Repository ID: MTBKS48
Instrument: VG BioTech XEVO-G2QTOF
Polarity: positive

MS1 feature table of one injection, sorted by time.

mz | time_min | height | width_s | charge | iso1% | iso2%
223.987 | 9.91 | 4.3e2 | 3 | - | - | -
111.522 | 9.91 | 4.5e2 | 1 | - | - | -
178.992 | 9.92 | 3.2e2 | 1 | - | - | -
113.017 | 9.94 | 3.4e2 | 1 | - | - | -
110.021 | 9.94 | 3.6e2 | 2 | - | - | -
455.300 | 9.96 | 4.0e2 | 1 | - | - | -
139.986 | 9.97 | 6.8e2 | 1 | - | - | -
614.425 | 9.97 | 4.0e2 | 1 | - | - | -
436.280 | 9.97 | 4.9e2 | 3 | 1 | 34 | -
184.984 | 9.97 | 5.3e2 | 1 | - | - | -
156.989 | 9.98 | 3.3e2 | 1 | - | - | -
141.987 | 9.98 | 3.8e2 | 1 | - | - | -
455.290 | 9.98 | 3.6e2 | 1 | - | - | -
184.987 | 9.98 | 5.8e2 | 5 | - | - | -
455.302 | 9.99 | 6.0e2 | 1 | - | - | -
262.145 | 9.99 | 4.8e2 | 0 | - | - | -
614.415 | 9.99 | 8.7e2 | 2 | - | - | -
455.293 | 10.00 | 4.1e2 | 1 | - | - | -
497.343 | 10.00 | 7.2e2 | 2 | - | - | -
262.145 | 10.01 | 8.2e2 | 2 | - | - | -
161.096 | 10.01 | 5.6e2 | 3 | - | - | -
111.522 | 10.01 | 3.7e2 | 3 | - | - | -
203.107 | 10.02 | 3.2e2 | 3 | - | - | -
614.409 | 10.02 | 4.3e2 | 1 | 1 | 24 | -
454.298 | 10.02 | 4.9e2 | 1 | - | - | -
278.184 | 10.03 | 4.7e2 | 2 | - | - | -
497.347 | 10.03 | 8.1e2 | 2 | - | - | -
113.018 | 10.03 | 3.3e2 | 1 | - | - | -
110.021 | 10.03 | 3.6e2 | 1 | - | - | -
184.985 | 10.04 | 5.2e2 | 2 | - | - | -
223.988 | 10.05 | 4.6e2 | 1 | - | - | -
223.991 | 10.06 | 3.4e2 | 3 | - | - | -
186.981 | 10.06 | 3.2e2 | 2 | - | - | -
184.986 | 10.07 | 6.6e2 | 3 | - | - | -
90.508 | 10.07 | 4.7e2 | 2 | - | - | -
141.985 | 10.09 | 4.9e2 | 2 | - | - | -
156.991 | 10.09 | 3.3e2 | 3 | - | - | -
110.020 | 10.10 | 3.6e2 | 1 | - | - | -
141.982 | 10.10 | 3.8e2 | 1 | - | - | -
90.506 | 10.11 | 5.5e2 | 1 | - | - | -
141.980 | 10.12 | 3.9e2 | 1 | - | - | -
657.220 | 10.12 | 3.9e2 | 1 | - | - | -
184.987 | 10.12 | 5.9e2 | 1 | - | - | -
90.508 | 10.13 | 4.3e2 | 2 | - | - | -
186.981 | 10.13 | 3.5e2 | 1 | - | - | -
279.087 | 10.13 | 3.2e2 | 1 | - | - | -
657.228 | 10.13 | 4.7e2 | 0 | 1 | 51 | -
141.983 | 10.13 | 4.2e2 | 1 | - | - | -
184.985 | 10.13 | 7.0e2 | 1 | - | - | -
657.211 | 10.14 | 3.7e2 | 1 | - | - | -
223.985 | 10.17 | 3.9e2 | 1 | - | - | -
195.993 | 10.18 | 3.6e2 | 2 | - | - | -
90.506 | 10.18 | 5.8e2 | 1 | - | - | -
182.966 | 10.18 | 3.4e2 | 1 | - | - | -
141.985 | 10.19 | 4.0e2 | 1 | - | - | -
223.992 | 10.19 | 3.4e2 | 1 | - | - | -
112.519 | 10.22 | 3.8e2 | 1 | - | - | -
110.020 | 10.22 | 3.6e2 | 1 | - | - | -
111.521 | 10.22 | 3.7e2 | 1 | - | - | -
90.508 | 10.23 | 5.6e2 | 3 | - | - | -
178.990 | 10.23 | 4.2e2 | 2 | - | - | -
184.986 | 10.24 | 7.9e2 | 5 | - | - | -
156.990 | 10.25 | 3.2e2 | 3 | - | - | -
90.505 | 10.26 | 4.1e2 | 1 | - | - | -
223.987 | 10.26 | 6.1e2 | 2 | - | - | -
279.161 | 10.26 | 3.6e2 | 2 | 1 | 28 | -
276.059 | 10.28 | 3.5e2 | 2 | - | - | -
150.027 | 10.28 | 5.0e2 | 3 | - | - | -
112.519 | 10.29 | 3.5e2 | 1 | - | - | -
186.979 | 10.31 | 3.4e2 | 0 | - | - | -
141.983 | 10.31 | 4.4e2 | 1 | - | - | -
111.521 | 10.31 | 4.1e2 | 2 | - | - | -
178.993 | 10.31 | 3.2e2 | 1 | - | - | -
90.510 | 10.33 | 3.9e2 | 2 | - | - | -
184.989 | 10.35 | 4.3e2 | 1 | - | - | -
90.507 | 10.35 | 5.7e2 | 2 | - | - | -
111.519 | 10.35 | 4.1e2 | 2 | - | - | -
141.983 | 10.37 | 4.9e2 | 6 | - | - | -
113.017 | 10.38 | 3.8e2 | 1 | - | - | -
186.981 | 10.38 | 3.2e2 | 0 | - | - | -
110.019 | 10.38 | 3.8e2 | 3 | - | - | -
90.508 | 10.41 | 5.0e2 | 1 | - | - | -
131.535 | 10.42 | 3.5e2 | 1 | - | - | -
279.098 | 10.43 | 3.6e2 | 1 | - | - | -
186.981 | 10.43 | 3.4e2 | 1 | - | - | -
223.986 | 10.43 | 5.0e2 | 1 | - | - | -
279.093 | 10.43 | 3.2e2 | 1 | 1 | 26 | -
156.991 | 10.44 | 3.3e2 | 1 | - | - | -
339.155 | 10.45 | 3.7e2 | 1 | - | - | -
223.990 | 10.45 | 5.0e2 | 3 | - | - | -
182.962 | 10.45 | 4.4e2 | 4 | - | - | -
90.508 | 10.46 | 6.9e2 | 1 | - | - | -
279.093 | 10.46 | 3.2e2 | 1 | - | - | -
178.993 | 10.48 | 3.7e2 | 1 | - | - | -
141.984 | 10.48 | 5.6e2 | 3 | - | - | -
111.522 | 10.49 | 6.3e2 | 1 | - | - | -
140.993 | 10.49 | 4.1e2 | 1 | - | - | -
223.986 | 10.50 | 7.0e2 | 1 | - | - | -
90.505 | 10.50 | 4.5e2 | 1 | - | - | -
182.961 | 10.50 | 4.4e2 | 2 | - | - | -
137.965 | 10.50 | 3.2e2 | 3 | - | - | -
223.992 | 10.50 | 4.9e2 | 2 | - | - | -
111.522 | 10.50 | 3.8e2 | 1 | - | - | -
223.988 | 10.51 | 5.3e2 | 1 | - | - | -
227.200 | 10.51 | 4.7e2 | 1 | - | - | -
229.238 | 10.52 | 5.2e2 | 1 | - | - | -
186.983 | 10.52 | 4.2e2 | 2 | - | - | -
141.981 | 10.52 | 4.0e2 | 1 | - | - | -
184.990 | 10.52 | 4.8e2 | 1 | - | - | -
90.508 | 10.53 | 5.3e2 | 0 | - | - | -
229.232 | 10.53 | 3.8e2 | 1 | - | - | -
141.980 | 10.53 | 3.5e2 | 1 | - | - | -
641.436 | 10.54 | 3.3e2 | 2 | 1 | 39 | -
140.995 | 10.55 | 3.7e2 | 2 | - | - | -
110.021 | 10.55 | 3.6e2 | 0 | - | - | -
178.990 | 10.55 | 3.5e2 | 3 | - | - | -
111.520 | 10.56 | 5.5e2 | 1 | - | - | -
178.993 | 10.56 | 3.7e2 | 1 | - | - | -
141.987 | 10.56 | 3.8e2 | 1 | - | - | -
182.962 | 10.57 | 4.2e2 | 1 | - | - | -
186.984 | 10.57 | 3.8e2 | 1 | - | - | -
137.965 | 10.58 | 3.5e2 | 2 | - | - | -
112.519 | 10.58 | 3.8e2 | 1 | - | - | -
223.991 | 10.58 | 6.0e2 | 1 | - | - | -
284.912 | 10.58 | 3.2e2 | 1 | - | - | -
178.990 | 10.58 | 3.2e2 | 1 | - | - | -
261.226 | 10.59 | 5.2e2 | 1 | - | - | -
261.216 | 10.60 | 3.7e2 | 1 | - | - | -
223.988 | 10.60 | 7.3e2 | 2 | - | - | -
113.018 | 10.60 | 4.0e2 | 2 | - | - | -
186.980 | 10.60 | 3.5e2 | 3 | - | - | -
141.983 | 10.61 | 6.9e2 | 5 | 1 | 19 | -
284.914 | 10.62 | 3.7e2 | 3 | - | - | -
283.262 | 10.62 | 3.3e2 | 1 | - | - | -
90.508 | 10.62 | 6.6e2 | 5 | - | - | -
137.963 | 10.63 | 3.6e2 | 1 | - | - | -
184.985 | 10.63 | 8.5e2 | 7 | - | - | -
156.991 | 10.63 | 3.5e2 | 5 | - | - | -
178.991 | 10.63 | 3.3e2 | 1 | - | - | -
111.521 | 10.64 | 5.2e2 | 1 | - | - | -
110.020 | 10.64 | 3.1e2 | 1 | - | - | -
223.991 | 10.65 | 5.5e2 | 0 | - | - | -
90.507 | 10.65 | 5.9e2 | 3 | - | - | -
182.964 | 10.67 | 4.0e2 | 1 | - | - | -
156.992 | 10.67 | 3.2e2 | 1 | - | - | -
184.986 | 10.69 | 6.0e2 | 0 | - | - | -
111.522 | 10.69 | 3.3e2 | 3 | - | - | -
141.983 | 10.70 | 4.4e2 | 5 | - | - | -
223.988 | 10.71 | 6.9e2 | 4 | - | - | -
184.983 | 10.71 | 5.3e2 | 0 | - | - | -
279.089 | 10.71 | 3.6e2 | 2 | - | - | -
335.256 | 10.72 | 4.1e2 | 1 | - | - | -
279.095 | 10.72 | 3.5e2 | 1 | - | - | -
243.209 | 10.72 | 6.1e2 | 2 | - | - | -
354.272 | 10.73 | 6.9e2 | 3 | - | - | -
243.213 | 10.74 | 6.1e2 | 1 | - | - | -
90.508 | 10.75 | 3.5e2 | 1 | - | - | -
223.988 | 10.75 | 3.9e2 | 1 | - | - | -
139.989 | 10.76 | 4.8e2 | 1 | - | - | -
112.019 | 10.79 | 4.6e2 | 2 | - | - | -
368.423 | 10.81 | 5.4e2 | 2 | - | - | -
283.260 | 10.82 | 4.0e2 | 2 | - | - | -
279.093 | 10.84 | 4.4e2 | 2 | - | - | -
599.411 | 10.84 | 3.2e2 | 1 | - | - | -
223.990 | 10.85 | 3.5e2 | 1 | - | - | -
282.279 | 10.85 | 4.1e2 | 2 | - | - | -
422.383 | 10.85 | 3.2e2 | 1 | - | - | -
772.539 | 10.85 | 3.9e2 | 1 | 1 | 59 | -
279.090 | 10.85 | 4.1e2 | 1 | - | - | -
609.262 | 10.86 | 4.4e2 | 2 | 1 | 16 | -
242.249 | 10.86 | 3.5e2 | 2 | - | - | -
600.417 | 10.86 | 3.5e2 | 1 | - | - | -
361.240 | 10.86 | 3.2e2 | 1 | - | - | -
279.096 | 10.86 | 6.1e2 | 1 | - | - | -
466.415 | 10.86 | 4.4e2 | 1 | - | - | -
281.247 | 10.86 | 3.7e2 | 2 | - | - | -
635.420 | 10.86 | 3.3e2 | 1 | - | - | -
633.418 | 10.87 | 4.8e2 | 1 | - | - | -
282.273 | 10.87 | 4.3e2 | 1 | - | - | -
658.513 | 10.87 | 3.7e2 | 1 | - | - | -
112.015 | 10.87 | 3.7e2 | 1 | - | - | -
465.377 | 10.87 | 3.2e2 | 1 | - | - | -
284.267 | 10.87 | 3.2e2 | 1 | - | - | -
616.414 | 10.88 | 4.6e2 | 2 | - | - | -
181.124 | 10.88 | 3.9e2 | 1 | - | - | -
378.352 | 10.88 | 3.2e2 | 0 | - | - | -
656.281 | 10.88 | 8.4e2 | 1 | - | - | -
600.464 | 10.88 | 5.5e2 | 1 | - | - | -
510.428 | 10.88 | 4.7e2 | 1 | - | - | -
591.389 | 10.88 | 4.4e2 | 1 | - | - | -
510.435 | 10.88 | 3.8e2 | 2 | - | - | -
617.425 | 10.88 | 4.7e2 | 2 | - | - | -
223.986 | 10.88 | 4.5e2 | 2 | - | - | -
336.322 | 10.88 | 3.5e2 | 1 | - | - | -
556.439 | 10.88 | 5.1e2 | 2 | - | - | -
336.329 | 10.88 | 4.8e2 | 1 | - | - | -
621.401 | 10.88 | 4.6e2 | 1 | - | - | -
147.934 | 10.88 | 4.2e2 | 1 | - | - | -
598.485 | 10.89 | 4.9e2 | 1 | - | - | -
772.542 | 10.89 | 4.3e2 | 1 | - | - | -
